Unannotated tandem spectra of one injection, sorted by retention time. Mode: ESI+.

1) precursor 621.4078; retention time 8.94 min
117.087 55
175.125 50
176.984 63
185.153 100
220.210 50
227.177 53
231.196 70
233.076 53
323.221 50
369.166 53
402.337 73
455.323 50
611.981 53
617.457 53
618.294 58
619.356 58
619.417 95
619.473 73

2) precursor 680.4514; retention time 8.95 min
251.043 8
261.108 19
262.110 5
327.076 21
337.104 27
338.106 8
365.133 56
366.138 10
383.139 39
384.140 9
439.203 29
440.206 5
495.264 16
496.270 9
607.389 10
663.453 100
664.456 46
665.452 10

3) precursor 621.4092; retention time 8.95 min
105.033 73
117.087 64
119.085 64
147.114 73
149.091 64
246.233 64
250.119 76
289.243 64
298.730 67
310.717 79
318.272 67
495.290 94
551.429 73
604.435 67
605.496 100
613.876 67
618.554 79
619.413 82

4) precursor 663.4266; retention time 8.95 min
147.112 18
251.046 23
307.102 12
327.077 100
328.077 26
365.138 12
383.140 52
384.139 31
439.198 37
440.199 28
443.322 12
495.267 20
496.269 20
551.327 17
607.386 54
608.391 22
660.598 12
661.533 12

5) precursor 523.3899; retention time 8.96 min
98.980 14
145.119 74
149.028 16
187.032 15
205.184 16
221.138 15
233.213 14
235.108 14
243.097 100
243.827 17
263.151 15
365.143 22
383.254 91
384.258 39
441.308 20
506.442 16
521.213 31
521.364 20

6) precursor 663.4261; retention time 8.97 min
147.116 18
227.195 10
251.045 16
277.195 10
327.076 100
328.078 22
338.751 13
365.134 14
383.138 67
384.141 39
385.140 16
439.197 64
495.263 18
551.328 14
607.389 55
608.394 28
609.402 11
661.453 13

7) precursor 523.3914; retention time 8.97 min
98.984 12
109.065 12
124.999 14
143.012 13
145.120 27
243.096 58
244.103 13
288.277 12
327.190 14
336.104 15
343.149 15
365.132 27
383.252 100
384.258 35
456.316 12
479.396 14
507.476 19
521.207 69

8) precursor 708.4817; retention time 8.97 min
161.130 5
251.048 6
252.129 6
327.074 17
329.073 5
365.132 100
366.137 29
383.140 22
439.200 23
440.204 7
495.267 16
496.259 7
497.259 5
607.396 5
621.435 5
663.454 22
664.449 8
706.491 6

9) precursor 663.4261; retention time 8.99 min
141.113 34
251.049 29
261.109 23
327.076 94
328.082 20
337.103 17
365.133 31
366.137 26
383.137 100
384.138 24
439.200 92
440.208 30
495.263 36
496.265 27
551.321 22
607.388 63
608.392 34
660.965 18

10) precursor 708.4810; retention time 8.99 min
105.027 4
123.047 4
239.131 7
251.044 6
251.130 7
327.075 5
365.133 100
366.135 27
383.138 15
384.142 10
408.369 4
439.199 14
440.204 8
495.262 11
496.265 6
608.395 6
663.446 27
664.454 8

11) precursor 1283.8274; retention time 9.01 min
117.065 2
249.212 2
250.154 3
267.257 2
286.831 2
295.170 2
342.270 3
355.164 2
395.365 2
429.063 3
448.166 2
617.433 4
621.432 100
622.433 37
622.571 2
623.436 11
772.878 2
1281.759 3

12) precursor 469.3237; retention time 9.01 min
116.984 5
123.080 7
175.014 100
176.017 12
177.124 12
193.025 11
193.116 7
195.136 29
196.135 10
211.165 6
223.126 6
315.167 19
316.172 7
333.216 6
343.271 7
427.360 6
451.375 10
455.324 11

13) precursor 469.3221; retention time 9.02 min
93.072 4
135.114 6
139.072 5
151.086 4
159.115 6
167.143 4
175.013 100
176.017 6
177.125 10
193.024 8
195.136 20
196.139 8
261.104 6
297.042 4
315.169 6
422.355 4
455.330 14
467.100 4

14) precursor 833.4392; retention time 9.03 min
173.110 8
175.012 7
212.097 6
215.171 7
247.129 6
365.133 100
366.138 43
387.311 6
419.314 6
441.285 8
489.353 6
491.333 6
509.319 6
546.310 6
653.572 14
829.615 7
830.584 9
831.552 10

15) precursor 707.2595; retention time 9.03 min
94.041 3
195.119 3
251.040 5
269.239 5
327.075 5
337.100 3
365.133 100
366.136 27
367.142 6
383.142 6
439.202 16
495.265 5
621.439 5
663.448 15
664.454 7
703.525 4
705.519 4
705.639 5

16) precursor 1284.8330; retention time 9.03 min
187.113 3
365.130 3
441.304 3
495.272 4
538.135 3
538.315 2
617.437 2
620.717 2
621.432 100
622.435 41
623.443 14
623.698 3
687.541 3
907.224 3
930.292 2
1281.739 10
1282.763 4
1283.107 2

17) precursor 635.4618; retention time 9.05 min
162.146 39
167.105 51
216.137 43
231.197 41
269.719 48
283.267 99
328.080 41
337.103 87
338.109 49
441.293 45
491.336 61
626.977 100
627.481 91
631.808 41
633.426 58
633.446 52
633.466 62
633.592 52

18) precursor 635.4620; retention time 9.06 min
173.149 21
209.113 20
233.176 17
283.259 22
289.231 19
298.737 17
337.100 61
409.386 15
413.374 15
441.290 20
626.974 100
627.476 58
627.975 43
628.478 14
629.449 15
630.454 15
632.563 17
633.540 25

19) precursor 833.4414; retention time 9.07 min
91.048 5
173.156 5
175.012 6
205.156 4
217.118 4
246.080 4
309.273 6
315.166 6
365.134 100
366.137 23
519.363 5
520.372 10
546.406 4
562.418 4
652.591 8
653.597 5
770.487 4
830.627 5

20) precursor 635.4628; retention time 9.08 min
115.110 25
117.090 21
173.151 33
231.192 21
241.197 12
269.720 17
270.219 15
283.262 15
298.737 20
327.757 14
337.103 24
338.108 19
626.973 100
627.473 76
627.978 21
628.471 13
629.456 17
633.541 17

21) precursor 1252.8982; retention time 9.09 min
146.907 69
154.077 75
163.112 84
173.150 69
179.099 100
183.104 66
225.069 78
231.197 81
255.055 75
313.143 81
337.227 78
456.270 69
608.522 69
686.367 72
971.524 78
1088.237 66
1136.788 72
1250.804 94

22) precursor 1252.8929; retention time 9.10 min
115.112 68
117.089 97
164.876 71
173.151 74
174.158 71
207.111 65
293.182 94
309.285 62
311.172 68
323.997 62
371.181 65
412.280 88
559.140 68
605.471 76
617.481 68
742.592 82
786.668 65
1235.927 100

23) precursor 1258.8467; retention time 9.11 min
174.160 30
181.084 27
184.881 27
201.104 27
212.125 32
232.194 33
293.897 27
322.160 39
393.162 28
411.384 27
451.218 28
619.444 28
711.539 28
748.564 30
1253.939 72
1254.953 100
1255.951 58
1256.973 62

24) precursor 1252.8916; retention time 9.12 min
115.109 100
117.092 67
173.154 77
242.141 46
266.873 42
270.978 39
309.201 42
365.132 51
367.137 49
482.884 40
561.413 46
589.455 39
621.423 49
687.609 40
727.576 46
934.590 40
1237.534 42
1240.992 49

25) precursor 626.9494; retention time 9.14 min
115.110 28
116.113 14
117.090 14
173.152 100
174.154 18
175.129 14
214.152 14
231.194 36
232.195 15
233.172 16
269.717 22
272.199 26
281.246 19
289.238 14
298.741 18
299.243 21
327.757 33
623.438 30

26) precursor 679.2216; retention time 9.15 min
115.110 3
163.080 3
261.112 3
266.225 3
272.191 4
283.262 13
337.103 44
338.104 15
363.182 4
365.135 100
366.136 18
367.144 9
440.201 6
663.449 6
676.609 6
677.465 4
677.539 4
677.579 4

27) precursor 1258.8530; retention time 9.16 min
116.119 26
161.115 23
293.217 26
331.191 25
337.100 33
345.238 24
365.132 24
439.371 25
538.181 27
547.403 25
560.246 25
635.469 24
685.505 24
960.114 25
1253.939 32
1254.947 85
1255.944 100
1256.970 27

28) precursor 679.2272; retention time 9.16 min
121.101 4
147.114 4
173.149 4
196.998 4
233.149 4
283.260 8
311.250 4
337.102 75
338.107 16
365.134 100
366.138 20
367.140 7
383.142 4
613.448 4
663.450 5
675.474 5
677.499 8
677.613 5

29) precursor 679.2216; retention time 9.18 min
116.112 3
133.093 3
160.112 3
283.262 11
284.262 5
297.275 3
311.148 3
337.103 40
338.106 8
365.135 100
366.137 25
383.147 3
439.199 4
663.456 3
675.608 4
676.482 7
676.603 7
677.600 5

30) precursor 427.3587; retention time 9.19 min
121.100 5
123.115 5
123.937 5
145.120 9
156.139 5
159.099 6
175.146 6
265.249 5
283.149 7
309.276 100
310.279 30
311.214 5
311.277 6
408.373 6
409.349 5
425.286 10

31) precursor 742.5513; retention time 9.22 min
107.083 16
121.102 9
149.096 9
193.143 8
245.226 7
250.251 12
262.251 100
263.255 12
544.504 11
545.505 11
562.517 66
563.519 26
580.523 13
724.568 57
725.577 32
726.576 11
727.582 8
742.560 8

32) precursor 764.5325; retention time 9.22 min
90.043 20
121.097 22
175.143 34
281.242 19
283.261 34
316.130 20
333.238 28
337.103 100
365.133 40
366.127 31
366.200 30
449.355 90
450.360 30
469.344 25
760.091 23
761.672 30
762.514 23
762.559 23

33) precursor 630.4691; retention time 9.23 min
101.058 10
127.145 9
129.052 12
215.122 15
255.196 20
283.260 35
341.268 100
342.270 36
343.269 13
345.206 9
359.273 10
361.331 8
425.364 14
469.312 10
470.316 8
487.326 21
613.466 50
614.466 17

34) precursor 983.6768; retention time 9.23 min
157.120 30
175.106 23
234.149 23
241.118 31
295.227 33
297.291 27
317.202 36
328.259 27
335.221 58
375.252 29
671.482 100
672.483 43
685.463 67
764.568 29
978.729 29
979.761 36
980.765 91
981.799 32

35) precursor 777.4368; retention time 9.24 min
105.031 60
217.188 47
241.198 43
255.230 66
281.002 41
309.271 40
337.105 93
365.137 60
377.199 57
395.370 57
399.177 62
417.185 100
418.236 45
445.119 45
447.324 40
499.175 40
728.906 59
756.490 47

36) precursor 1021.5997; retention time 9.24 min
129.053 58
203.057 55
219.126 55
255.225 100
282.139 62
365.132 92
368.200 58
487.293 55
496.285 60
600.287 75
607.479 55
675.436 58
749.429 68
810.619 58
895.510 98
896.508 85
1018.727 75
1019.729 85

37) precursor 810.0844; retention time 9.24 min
111.116 10
115.112 20
143.084 9
159.135 16
173.151 10
227.195 10
231.188 14
283.261 39
284.266 10
337.100 13
365.134 100
366.132 11
395.369 11
405.234 10
499.366 13
543.373 10
807.523 17
807.666 12

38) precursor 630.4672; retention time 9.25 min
101.057 8
111.042 8
129.053 12
215.125 27
216.131 7
255.196 12
256.191 6
282.248 5
283.259 24
341.266 100
342.270 23
343.176 10
359.279 9
451.304 6
469.314 6
487.322 16
613.465 33
614.471 19

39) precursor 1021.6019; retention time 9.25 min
159.080 32
259.203 35
302.142 34
310.279 38
365.137 93
464.234 34
495.293 41
549.343 74
551.345 46
663.447 34
677.416 50
677.504 34
695.404 66
696.400 63
895.502 100
1017.700 43
1018.706 78
1019.725 53

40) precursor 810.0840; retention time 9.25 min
115.111 8
173.151 20
175.130 12
215.962 8
233.170 13
278.259 8
283.256 31
284.268 12
297.985 8
337.103 15
338.104 8
365.133 100
366.137 37
403.275 9
561.452 8
773.497 8
775.572 8
808.535 10

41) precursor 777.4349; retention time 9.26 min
107.083 41
151.073 40
173.152 59
177.091 46
201.113 63
217.088 40
221.079 40
272.164 43
333.182 40
337.099 49
377.196 51
399.174 74
411.356 57
417.184 100
637.313 72
774.493 40
774.689 46
775.566 60

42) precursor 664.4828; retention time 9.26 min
118.094 23
173.150 39
175.133 25
231.191 34
233.175 29
269.243 27
283.259 28
289.240 32
309.282 24
365.135 100
366.137 25
645.509 22
655.996 69
656.500 35
657.017 42
661.454 25
661.577 27
662.586 32

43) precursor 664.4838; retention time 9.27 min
117.091 39
173.151 67
174.156 24
231.195 45
233.172 26
269.249 28
270.251 19
356.783 28
365.132 100
366.133 22
621.417 28
655.995 70
656.493 35
656.996 32
657.500 32
658.477 23
661.493 23
662.492 32

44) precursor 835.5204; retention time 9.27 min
217.071 35
267.153 38
269.717 40
310.284 37
322.201 42
365.134 89
442.289 37
492.430 35
495.292 100
563.369 51
583.264 46
606.427 38
652.582 43
677.486 80
709.412 85
831.591 40
832.621 77
833.548 77

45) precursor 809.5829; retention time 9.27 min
115.108 15
117.088 14
173.152 29
174.157 12
231.195 11
280.233 11
283.260 65
284.263 11
312.208 10
338.109 12
343.150 14
365.133 100
366.134 35
367.137 24
493.432 13
571.389 12
642.664 11
801.606 13

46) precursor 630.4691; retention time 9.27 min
111.044 14
129.052 8
215.126 13
255.193 9
256.195 6
283.260 23
327.252 11
337.104 7
341.267 100
342.271 25
343.271 8
469.311 13
487.325 13
488.333 7
561.459 5
613.467 29
614.461 16
627.491 7

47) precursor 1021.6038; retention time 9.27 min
102.064 43
307.261 47
310.276 43
328.195 48
343.187 50
365.134 91
417.200 45
495.291 100
549.339 90
695.401 59
696.385 72
749.434 90
895.501 83
896.498 95
1016.685 45
1017.678 57
1017.730 52
1018.701 48

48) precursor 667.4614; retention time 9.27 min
115.111 20
117.090 14
173.152 26
231.196 7
232.183 7
233.077 12
325.195 10
327.757 11
330.244 9
365.133 12
387.270 7
655.997 16
656.498 28
657.000 8
658.970 14
664.512 100
665.011 94
665.513 72

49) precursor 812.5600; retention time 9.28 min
117.088 13
129.055 11
173.152 8
175.130 9
227.193 8
231.196 14
233.177 10
283.263 10
284.271 9
289.237 10
365.134 100
366.136 18
381.109 8
500.341 9
809.611 70
810.117 72
810.180 12
810.620 33

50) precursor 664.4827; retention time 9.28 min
115.110 25
117.089 34
173.151 48
231.193 41
233.172 25
270.220 18
298.741 25
337.100 28
356.779 19
365.132 83
366.143 21
655.995 100
656.498 70
656.998 38
657.494 18
658.467 22
661.496 29
662.566 22

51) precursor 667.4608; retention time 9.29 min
115.110 16
117.091 5
173.151 8
231.194 6
233.169 6
272.195 5
325.198 6
365.134 9
366.141 8
371.243 6
655.995 12
656.499 19
657.501 5
659.472 6
664.510 100
665.011 96
665.512 45
665.570 11

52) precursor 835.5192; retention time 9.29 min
102.066 34
177.090 34
233.070 30
233.177 38
309.275 100
311.292 28
335.246 29
341.263 29
365.135 64
495.290 38
496.285 40
519.400 34
562.366 31
652.582 31
669.453 34
709.412 84
833.538 38
833.671 40

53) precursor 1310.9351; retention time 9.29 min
115.109 49
116.112 58
167.980 44
173.152 100
207.129 47
217.083 51
301.203 44
338.105 47
433.217 49
471.355 47
477.317 53
499.255 47
631.508 49
701.566 47
775.556 51
965.586 47
986.805 47
1024.246 49

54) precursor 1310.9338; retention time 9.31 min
100.081 72
117.093 69
173.151 100
217.191 69
440.329 69
521.200 72
534.097 76
601.432 76
603.515 72
603.779 90
708.450 76
749.537 72
778.558 76
829.624 72
840.505 83
865.712 76
1009.762 72
1295.734 79

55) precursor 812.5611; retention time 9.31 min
115.111 8
116.110 8
117.090 16
173.150 17
174.154 7
231.192 15
283.262 9
337.103 14
338.100 8
365.134 100
366.135 21
499.338 15
543.386 8
646.519 10
808.595 8
809.612 71
810.113 96
810.618 57

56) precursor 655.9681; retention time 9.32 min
115.112 29
117.089 31
118.091 19
173.151 100
174.154 20
175.128 28
231.191 56
233.173 30
269.719 23
270.215 18
289.234 35
298.737 32
309.276 43
327.758 34
337.104 19
365.130 23
589.475 23
653.508 30

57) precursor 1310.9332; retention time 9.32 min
115.109 88
173.151 81
175.138 96
176.141 77
225.036 81
291.214 77
315.123 81
472.256 88
529.242 77
555.404 100
566.365 77
569.402 81
689.491 81
708.529 92
721.447 88
729.399 88
737.470 81
1112.705 92

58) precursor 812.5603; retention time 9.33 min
115.108 11
117.090 14
173.151 19
175.129 7
233.172 12
283.259 24
337.103 17
341.264 7
365.132 94
366.137 24
369.259 7
377.197 7
499.336 20
802.095 7
808.697 11
809.614 100
810.111 87
810.615 44

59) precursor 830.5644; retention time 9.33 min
111.041 68
129.054 52
255.187 64
327.246 72
341.267 100
366.139 55
469.307 55
495.292 89
541.370 83
669.409 99
687.430 77
709.409 77
813.567 64
814.570 55
826.666 52
827.605 79
828.128 64
828.629 56

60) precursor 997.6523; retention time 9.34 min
127.107 23
277.215 36
283.262 51
284.265 39
313.196 24
335.220 70
336.216 39
365.132 31
375.249 31
381.196 23
685.467 100
686.466 97
687.463 25
993.742 43
993.818 41
994.664 26
994.741 38
995.740 35

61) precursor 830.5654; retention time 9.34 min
101.059 44
111.042 31
115.107 33
129.052 36
309.273 42
327.254 32
341.267 44
365.137 61
495.293 59
509.307 36
541.373 68
543.270 43
581.359 29
687.430 100
689.429 34
813.567 53
814.572 84
828.626 45

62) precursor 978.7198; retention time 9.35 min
128.057 33
277.211 68
295.225 39
335.220 100
335.251 41
342.164 37
375.252 44
519.403 33
631.494 32
632.494 35
646.443 37
649.491 52
671.480 55
672.488 44
685.452 37
973.745 41
975.716 32
976.216 37

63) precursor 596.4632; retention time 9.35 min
125.096 9
131.085 12
139.069 14
139.110 19
149.095 10
167.099 11
195.101 12
213.112 11
259.167 12
277.178 24
279.193 11
279.230 12
293.170 11
295.188 100
296.192 10
411.358 62
412.360 17
594.514 14

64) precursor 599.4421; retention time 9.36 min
123.086 5
125.057 4
125.096 4
133.098 11
153.093 4
163.075 6
193.124 4
211.150 5
253.204 4
255.229 6
261.109 8
277.181 7
295.189 17
296.192 5
317.170 6
365.130 11
411.360 100
412.362 32

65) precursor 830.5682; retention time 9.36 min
111.043 38
129.054 100
197.119 35
255.189 37
309.278 43
327.251 53
341.265 73
342.271 53
415.228 45
495.286 43
541.371 72
542.376 46
669.418 51
709.409 67
813.571 97
814.572 72
828.128 39
828.637 63

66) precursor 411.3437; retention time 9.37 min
105.070 48
107.052 38
115.056 37
116.056 54
134.099 56
145.095 46
149.134 42
156.097 42
163.145 38
174.134 38
190.168 48
195.105 42
217.191 40
217.246 44
252.044 38
396.421 40
409.357 40
409.383 100

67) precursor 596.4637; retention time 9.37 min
105.068 8
125.095 10
137.125 6
151.109 8
161.094 4
195.100 7
259.169 7
277.174 13
278.178 6
281.252 5
295.189 25
296.191 11
365.134 8
411.360 100
412.359 37
561.487 7
593.440 5
593.507 5

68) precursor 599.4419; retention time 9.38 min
195.098 5
255.225 9
261.109 4
267.225 9
277.177 6
279.236 7
295.191 11
297.205 3
309.280 4
313.264 4
317.173 4
365.135 13
411.360 100
412.366 27
413.367 4
565.441 5
581.465 4
597.461 5

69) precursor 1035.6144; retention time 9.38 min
143.109 38
241.134 36
255.211 43
295.260 38
335.215 65
400.180 44
496.289 59
636.455 38
686.459 81
689.487 54
709.422 43
909.511 83
997.696 40
1031.718 38
1031.802 57
1032.715 51
1033.643 76
1033.695 100

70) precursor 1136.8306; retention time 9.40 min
98.077 9
111.078 9
309.278 100
309.317 10
310.282 28
383.246 11
401.235 9
426.934 9
455.215 10
475.349 9
605.410 10
606.521 13
671.493 10
688.555 9
850.423 9
970.757 11
1133.759 11
1134.878 10

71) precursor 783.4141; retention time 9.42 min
133.102 4
150.063 4
161.132 4
210.109 4
235.090 5
330.240 5
337.102 100
338.105 19
365.133 11
366.134 5
377.200 6
421.376 4
461.274 4
561.452 5
735.523 4
780.645 5
781.571 5
781.658 6

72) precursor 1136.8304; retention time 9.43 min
99.045 5
269.246 4
296.274 5
309.276 100
310.278 27
311.277 10
311.305 4
337.106 6
345.234 4
367.129 4
414.365 4
417.183 5
456.346 4
492.481 4
697.549 5
793.323 6
827.438 4
997.688 5

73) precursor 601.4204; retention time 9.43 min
163.073 10
183.102 12
185.112 10
255.229 15
261.109 31
269.723 9
297.200 10
297.277 10
317.170 26
318.175 14
365.133 100
365.186 9
366.133 12
405.318 11
432.364 8
598.449 11
599.421 22
599.453 9

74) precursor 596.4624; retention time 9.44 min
125.094 6
133.101 9
134.102 8
139.110 11
141.116 9
153.092 10
183.099 31
213.110 22
235.163 7
277.180 27
278.186 8
293.175 7
295.188 100
296.190 17
441.319 7
562.488 7
593.510 8
594.523 8

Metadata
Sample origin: Homo sapiens
Acquired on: maXis
Material: skin swab
Dataset: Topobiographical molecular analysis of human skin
